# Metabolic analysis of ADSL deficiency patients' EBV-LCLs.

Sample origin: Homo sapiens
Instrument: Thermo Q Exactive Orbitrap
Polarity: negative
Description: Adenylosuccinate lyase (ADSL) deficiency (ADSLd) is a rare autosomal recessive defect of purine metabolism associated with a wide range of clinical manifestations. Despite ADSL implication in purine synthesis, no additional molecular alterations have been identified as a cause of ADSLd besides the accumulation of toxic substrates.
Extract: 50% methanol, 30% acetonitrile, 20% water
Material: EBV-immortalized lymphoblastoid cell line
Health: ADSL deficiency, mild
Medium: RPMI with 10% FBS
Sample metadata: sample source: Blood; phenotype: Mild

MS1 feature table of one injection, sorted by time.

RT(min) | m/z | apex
7.21 | 134.897 | 9.2e4
7.21 | 140.035 | 8.6e4
7.21 | 153.869 | 6.1e4
7.21 | 207.087 | 5.9e4
7.21 | 134.918 | 5.9e4
7.21 | 242.062 | 5.8e4
7.21 | 283.069 | 5.6e4
7.23 | 176.826 | 2.5e5
7.23 | 177.092 | 1.2e5
7.23 | 243.062 | 1.1e5
7.23 | 198.892 | 9.3e4
7.23 | 154.037 | 7.4e4
7.23 | 270.899 | 7.0e4
7.23 | 158.046 | 5.7e4
7.23 | 215.129 | 5.2e4
7.25 | 173.828 | 5.6e5
7.25 | 197.808 | 1.4e5
7.25 | 214.783 | 1.1e5
7.25 | 216.781 | 1.1e5
7.25 | 200.889 | 9.0e4
7.25 | 224.013 | 8.9e4
7.25 | 212.786 | 7.5e4
7.25 | 238.885 | 7.2e4
7.25 | 159.030 | 6.6e4
7.25 | 215.781 | 6.1e4
7.25 | 218.778 | 6.0e4
7.25 | 183.103 | 5.9e4
7.25 | 158.944 | 5.5e4
7.25 | 253.218 | 5.4e4
7.25 | 297.244 | 5.0e4
7.25 | 94.977 | 4.8e4
7.28 | 213.784 | 1.2e5
7.28 | 246.898 | 1.1e5
7.28 | 286.891 | 8.3e4
7.28 | 219.209 | 5.7e4
7.30 | 180.926 | 1.6e5
7.30 | 111.045 | 7.6e4
7.30 | 282.252 | 6.2e4
7.30 | 182.923 | 6.1e4
7.32 | 176.843 | 5.8e4
